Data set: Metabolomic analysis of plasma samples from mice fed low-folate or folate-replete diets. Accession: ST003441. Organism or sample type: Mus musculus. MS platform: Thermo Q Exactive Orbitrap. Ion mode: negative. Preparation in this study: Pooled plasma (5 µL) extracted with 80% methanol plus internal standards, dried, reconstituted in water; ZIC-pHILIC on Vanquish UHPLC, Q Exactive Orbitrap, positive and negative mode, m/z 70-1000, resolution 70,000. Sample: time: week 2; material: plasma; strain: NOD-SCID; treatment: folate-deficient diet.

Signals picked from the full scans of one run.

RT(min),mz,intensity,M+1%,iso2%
6.75,207.830,1.7e5,-,-
6.75,367.152,1.5e5,16,-
6.75,308.078,1.3e5,-,-
6.75,163.053,8.7e4,-,-
6.75,187.025,5.7e4,-,-
6.75,163.051,4.2e4,-,-
6.77,376.935,1.9e5,15,-
6.77,79.957,1.6e5,-,-
6.77,124.986,1.4e5,-,-
6.77,298.957,1.0e5,-,-
6.77,202.969,8.6e4,-,-
6.77,312.113,6.4e4,-,-
6.77,203.869,5.6e4,-,-
6.77,201.017,5.0e4,-,-
6.77,411.116,4.9e4,-,-
6.77,369.068,4.7e4,-,-
6.77,124.985,4.6e4,-,-
6.77,404.980,4.5e4,-,-
6.77,134.028,4.3e4,-,-
6.77,325.103,4.3e4,-,-
6.79,124.995,1.8e5,-,-
6.79,163.067,1.3e5,-,-
6.79,141.067,1.1e5,-,-
6.79,116.035,7.3e4,-,-
6.79,336.080,5.9e4,-,-
6.79,125.025,5.4e4,-,-
6.79,422.990,3.9e4,-,-
6.81,267.035,2.1e5,-,-
6.81,334.120,1.0e5,-,-
6.81,201.035,9.8e4,-,-
6.81,71.014,8.6e4,-,-
6.81,124.998,8.3e4,-,-
6.81,199.098,7.9e4,-,-
6.81,223.083,6.9e4,-,-
6.81,353.127,5.6e4,-,-
6.81,241.010,5.4e4,-,-
6.81,127.040,5.0e4,-,-
6.81,227.794,4.9e4,-,-
6.81,187.867,4.2e4,-,-
6.81,346.082,4.2e4,-,-
6.83,291.090,4.2e5,15,-
6.83,367.038,4.0e5,-,-
6.83,113.025,3.9e5,-,-
6.83,125.991,2.7e5,-,-
6.83,79.957,1.8e5,-,-
6.83,387.078,1.3e5,-,-
6.83,143.035,1.3e5,-,-
6.83,344.017,9.1e4,-,-
6.83,304.124,8.7e4,-,-
6.83,431.104,7.3e4,-,-
6.83,229.033,7.3e4,-,-
6.83,203.042,6.9e4,-,-
6.83,203.054,6.9e4,-,-
6.83,83.014,6.4e4,-,-
6.83,222.890,6.3e4,-,-
6.83,106.981,4.1e4,-,-
6.83,374.087,4.1e4,-,-
6.83,172.993,4.1e4,-,-
6.83,455.158,4.0e4,-,-
6.83,139.040,4.0e4,-,-
6.83,249.025,3.8e4,-,-
6.83,83.025,3.6e4,-,-
6.85,335.116,4.0e5,20,-
6.85,345.013,3.4e5,14,-
6.85,225.036,2.1e5,-,-
6.85,247.063,2.1e5,-,-
6.85,131.035,1.7e5,-,-
6.85,145.051,1.4e5,-,-
6.85,122.976,1.2e5,-,-
6.85,234.934,1.1e5,-,-
6.85,318.997,9.9e4,-,-
6.85,374.150,9.7e4,-,-
6.85,130.051,8.9e4,-,-
6.85,297.047,8.9e4,-,-
6.85,203.068,7.8e4,-,-
6.85,365.136,7.3e4,-,-
6.85,499.184,5.9e4,-,-
6.85,133.087,5.5e4,-,-
6.85,246.067,5.5e4,-,-
6.85,285.046,5.2e4,-,-
6.85,219.019,4.9e4,-,-
6.85,633.179,4.3e4,-,-
6.85,224.888,4.1e4,-,-
6.85,404.124,4.0e4,-,-
6.85,413.094,3.9e4,-,-
6.87,101.025,3.9e5,-,-
6.87,223.009,3.1e5,-,-
6.87,300.987,1.9e5,-,-
6.87,163.055,1.8e5,-,-
6.87,173.057,1.8e5,-,-
6.87,301.006,1.2e5,-,-
6.87,290.093,1.2e5,-,-
6.87,265.148,9.5e4,-,-
6.87,222.013,8.6e4,-,-
6.87,158.083,8.5e4,-,-
6.87,349.112,7.8e4,-,-
6.87,159.018,7.4e4,-,-
6.87,285.800,6.5e4,-,-
6.87,266.039,6.2e4,-,-
6.87,311.042,6.1e4,-,-
6.87,299.990,5.5e4,-,-
6.87,445.015,5.1e4,-,-
6.87,263.035,4.9e4,-,-
6.87,160.992,4.6e4,-,-
6.87,378.964,4.2e4,-,-
6.87,239.112,4.2e4,-,-
6.87,97.030,3.9e4,-,-
6.87,461.161,3.9e4,-,-
6.87,370.065,3.7e4,-,-
6.87,245.984,3.6e4,-,-
6.87,386.081,3.6e4,-,-
6.89,167.035,1.5e5,-,-
6.89,207.069,5.4e4,-,-
6.89,366.995,4.1e4,-,-
6.89,227.024,3.8e4,-,-
6.91,278.125,2.2e5,17,-
6.91,225.969,8.7e4,-,-
6.91,264.088,4.0e4,-,-
6.91,213.187,3.8e4,-,-
6.91,277.016,3.6e4,-,-
6.93,216.099,3.1e5,-,-
6.93,369.061,2.2e5,-,-
6.93,289.017,8.3e4,-,-
6.93,124.954,5.5e4,-,-
6.93,147.086,4.2e4,-,-
6.93,167.054,4.2e4,-,-
6.93,179.002,4.0e4,-,-
6.95,183.041,5.4e4,-,-
6.95,868.409,4.3e4,-,-
6.97,102.056,9.8e4,-,-
6.97,236.932,6.7e4,-,-
6.97,305.037,4.9e4,-,-
6.99,265.045,2.0e5,-,-
6.99,155.047,1.5e5,-,-
6.99,173.093,8.4e4,-,-
6.99,244.060,5.1e4,-,-
6.99,320.048,3.8e4,-,-
7.01,869.126,5.3e4,-,-
7.01,185.869,4.4e4,-,-
7.03,116.929,1.7e5,-,-
7.03,360.972,4.0e4,-,-
7.05,221.067,2.8e5,12,-
7.05,443.108,2.2e5,14,-
7.05,230.104,2.1e5,-,-
7.07,161.010,1.4e5,-,-
7.07,174.955,1.3e5,-,-
7.07,155.947,1.0e5,-,-
7.09,205.833,4.1e5,-,-
7.09,203.835,3.8e5,-,-
7.09,122.086,2.8e5,-,-
7.09,107.934,1.9e5,-,-
7.09,156.944,7.5e4,-,-
7.09,174.963,4.7e4,-,-
7.09,287.971,3.9e4,-,-
7.11,199.050,6.1e4,-,-
7.13,173.958,1.9e5,-,-
7.13,868.549,8.6e4,-,-
7.13,380.990,8.5e4,-,-
7.13,294.118,7.9e4,-,-
7.13,143.047,7.4e4,-,-
7.13,358.881,7.1e4,-,-
7.14,450.981,3.2e5,18,9
7.14,373.004,3.1e5,15,-
7.14,75.009,3.0e5,-,-
7.14,128.072,1.5e5,-,-
7.14,433.124,1.1e5,-,-
7.14,221.020,1.1e5,-,-
7.14,116.067,9.7e4,-,-
7.14,868.840,8.5e4,-,-
7.14,303.012,8.0e4,-,-
7.14,113.036,6.7e4,-,-
7.14,215.068,6.6e4,-,-
7.14,197.082,6.3e4,-,-
7.14,399.084,4.1e4,-,-
7.14,228.932,4.0e4,-,-
7.14,155.072,3.8e4,-,-
7.16,116.068,1.3e5,-,-
7.16,391.066,1.3e5,-,-
7.16,281.113,8.2e4,-,-
7.16,233.078,7.2e4,-,-
7.16,241.120,6.0e4,-,-
7.16,194.069,5.5e4,-,-
7.16,254.104,5.2e4,-,-
7.16,528.958,4.8e4,-,-
7.16,80.974,4.7e4,-,-
7.16,213.008,4.5e4,-,-
7.16,180.034,3.9e4,-,-
7.16,277.016,3.6e4,-,-
7.18,293.115,4.7e5,-,-
7.18,129.020,3.2e5,-,-
7.18,223.799,2.9e5,-,-
7.18,868.696,1.1e5,-,-
7.18,157.026,7.5e4,-,-
7.18,869.269,5.0e4,-,-
7.18,262.029,4.7e4,-,-
7.18,255.172,4.0e4,-,-
7.18,419.012,3.9e4,-,-
7.18,410.127,3.6e4,-,-
7.20,225.796,1.6e5,-,-
7.20,189.077,8.1e4,-,-
